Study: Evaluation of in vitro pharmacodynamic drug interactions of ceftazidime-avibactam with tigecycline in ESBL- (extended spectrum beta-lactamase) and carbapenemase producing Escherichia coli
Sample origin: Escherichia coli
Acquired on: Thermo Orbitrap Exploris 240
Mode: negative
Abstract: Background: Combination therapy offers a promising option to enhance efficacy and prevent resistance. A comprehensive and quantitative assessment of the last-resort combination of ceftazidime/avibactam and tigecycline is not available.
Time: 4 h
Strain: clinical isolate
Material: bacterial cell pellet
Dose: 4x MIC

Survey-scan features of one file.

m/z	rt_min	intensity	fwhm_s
90.0098	1.31	9.9e5	3
256.9612	1.31	8.1e5	12
292.8916	1.31	4.9e5	11
114.9364	1.31	3.5e5	4
352.2134	1.31	2.5e5	43
164.0467	1.31	2.0e5	20
292.9460	1.31	1.7e5	8
115.0150	1.31	1.3e5	7
397.2271	1.31	1.1e5	9
140.0467	1.31	9.9e4	12
113.0358	1.31	9.6e4	14
294.8884	1.31	9.0e4	5
110.0248	1.31	8.0e4	5
97.0408	1.32	6.4e5	13
96.0092	1.32	1.4e5	20
379.2528	1.32	1.3e5	17
84.0091	1.32	1.1e5	9
374.8951	1.32	7.2e4	9
131.0364	1.33	1.4e6	4
159.0678	1.33	1.1e6	13
105.0459	1.33	6.5e5	5
135.0678	1.33	4.5e5	4
310.9022	1.33	4.1e5	11
96.0568	1.33	4.0e5	9
162.0787	1.33	2.6e5	13
162.0675	1.33	2.4e5	15
81.0459	1.33	2.3e5	6
351.2214	1.33	2.1e5	16
158.0725	1.33	1.6e5	12
156.0015	1.33	1.5e5	19
94.0411	1.33	1.4e5	14
64.0193	1.33	1.3e5	6
293.8911	1.33	1.3e5	10
164.0831	1.33	1.1e5	19
191.0576	1.33	9.6e4	19
94.0299	1.33	7.9e4	11
117.0459	1.33	7.8e4	12
172.1426	1.33	7.4e4	14
284.9691	1.33	7.3e4	6
193.0733	1.33	7.2e4	9
143.1078	1.34	1.0e6	3
337.2058	1.35	1.4e5	19
197.0834	1.35	1.1e5	17
242.1049	1.35	8.2e4	19
265.1480	1.36	7.4e5	21
268.1318	1.36	8.5e4	12
166.0545	1.37	2.4e5	19
257.9608	1.37	1.2e5	11
193.0232	1.37	9.0e4	15
166.0623	1.37	7.7e4	17
319.2313	1.37	7.3e4	10
93.0459	1.37	7.2e4	11
133.0521	1.38	2.1e6	11
143.1079	1.38	1.8e6	3
120.0568	1.38	1.7e6	6
66.0098	1.38	1.6e6	2
130.0412	1.38	1.6e6	4
121.0521	1.38	1.4e6	6
132.0568	1.38	1.4e6	12
157.0521	1.38	1.4e6	13
118.0412	1.38	1.4e6	3
163.0627	1.38	1.3e6	13
124.0517	1.38	1.3e6	11
68.0142	1.38	1.2e6	6
147.0678	1.38	1.1e6	6
65.9986	1.38	1.0e6	3
90.0098	1.38	1.0e6	3
122.0361	1.38	9.3e5	3
82.0411	1.38	8.9e5	11
116.0255	1.38	8.3e5	3
82.0299	1.38	6.9e5	7
148.0518	1.38	6.6e5	11
134.0361	1.38	6.6e5	6
136.0518	1.38	6.3e5	11
108.0204	1.38	6.1e5	3
104.0256	1.38	6.0e5	3
95.0252	1.38	5.5e5	6
138.0674	1.38	5.3e5	6
144.0569	1.38	4.5e5	6
110.0361	1.38	4.5e5	9
123.0565	1.38	4.4e5	13
149.0470	1.38	4.4e5	4
150.0674	1.38	4.4e5	6
161.0834	1.38	4.3e5	13
117.0206	1.38	4.2e5	3
175.0627	1.38	4.2e5	13
143.0365	1.38	3.5e5	2
161.0471	1.38	2.9e5	13
148.0630	1.38	2.9e5	5
173.0471	1.38	2.8e5	13
134.0725	1.38	2.7e5	8
146.0725	1.38	2.6e5	12
155.0365	1.38	2.6e5	20
160.0630	1.38	2.5e5	11
119.0364	1.38	2.4e5	6
94.0047	1.38	2.4e5	3
165.0783	1.38	2.2e5	11
146.0361	1.38	2.1e5	6
121.0409	1.38	2.1e5	9
89.0146	1.38	2.0e5	4
108.0568	1.38	1.9e5	16
205.1599	1.38	1.9e5	26
191.0940	1.38	1.9e5	9
80.0255	1.38	1.9e5	8
142.0412	1.38	1.8e5	8
160.0518	1.38	1.8e5	13
98.0361	1.38	1.8e5	9
119.0252	1.38	1.7e5	6
146.0474	1.38	1.7e5	19
86.0248	1.38	1.5e5	13
225.1110	1.38	1.3e5	4
115.0303	1.38	1.2e5	11
115.0514	1.38	1.2e5	22
137.0470	1.38	1.1e5	4
123.0201	1.38	1.1e5	12
119.0490	1.38	1.0e5	5
123.0677	1.38	9.4e4	14
151.0627	1.38	9.4e4	15
189.0419	1.38	8.7e4	11
111.0565	1.38	8.2e4	9
84.0205	1.38	8.2e4	15
154.0624	1.38	8.0e4	4
108.0334	1.38	8.0e4	6
165.0411	1.38	7.9e4	25
218.0684	1.38	7.6e4	11
299.2592	1.39	1.3e5	13
297.1531	1.40	2.0e6	9
117.0208	1.40	1.9e5	6
315.2544	1.40	1.3e5	5
245.0293	1.40	7.7e4	6
155.1079	1.41	2.4e5	5
305.2157	1.41	1.9e5	11
263.1289	1.41	1.8e5	4
227.0689	1.41	1.1e5	16
135.0565	1.41	8.4e4	12
266.0744	1.41	7.1e4	9
173.0834	1.42	5.0e5	22
211.0739	1.42	3.9e5	12
188.0944	1.42	3.6e5	12
227.1052	1.42	3.4e5	11
190.0736	1.42	2.6e5	12
199.0739	1.42	2.5e5	13
204.0892	1.42	2.5e5	11
187.0627	1.42	2.4e5	13
228.0893	1.42	2.1e5	5
238.0848	1.42	2.0e5	6
224.0943	1.42	1.9e5	5
215.1051	1.42	1.6e5	12
201.0784	1.42	1.6e5	16
214.1100	1.42	1.3e5	13
228.1006	1.42	1.2e5	14
269.1158	1.42	1.2e5	12
253.1209	1.42	1.1e5	13
229.1209	1.42	8.9e4	6
230.0685	1.42	8.2e4	3
176.0467	1.42	8.0e4	20
253.0958	1.42	7.9e4	5
246.0998	1.42	7.6e4	5
186.0787	1.43	1.3e6	13
172.0630	1.43	1.2e6	17
213.0896	1.43	1.2e6	7
171.0678	1.43	1.1e6	13
225.0896	1.43	7.3e5	12
198.0787	1.43	6.4e5	12
184.0630	1.43	5.7e5	13
252.1005	1.43	5.5e5	7
237.0896	1.43	4.9e5	11
205.0732	1.43	4.4e5	14
239.1052	1.43	4.0e5	5
210.0787	1.43	4.0e5	5
212.0943	1.43	3.8e5	15
174.0787	1.43	3.6e5	18
266.1161	1.43	3.3e5	4
216.0892	1.43	3.1e5	12
189.0784	1.43	3.1e5	15
196.0631	1.43	3.0e5	13
264.1005	1.43	2.6e5	5
201.0896	1.43	2.5e5	19
223.0740	1.43	2.5e5	9
187.0739	1.43	2.4e5	5
251.1052	1.43	2.4e5	5
214.0736	1.43	2.4e5	5
117.9288	1.43	2.3e5	20
240.1004	1.43	2.1e5	11
156.0569	1.43	2.0e5	19
226.0848	1.43	1.9e5	7
229.0845	1.43	1.8e5	12
189.0897	1.43	1.4e5	7
249.0896	1.43	1.3e5	10
222.0787	1.43	1.3e5	12
218.1049	1.43	1.3e5	17
169.1236	1.43	1.2e5	6
250.0848	1.43	1.2e5	16
195.0677	1.43	1.2e5	16
280.1316	1.43	1.0e5	16
158.0555	1.43	1.0e5	18
215.0689	1.43	9.8e4	16
263.1053	1.43	9.8e4	5
332.1382	1.43	9.4e4	8
292.1319	1.43	8.7e4	6
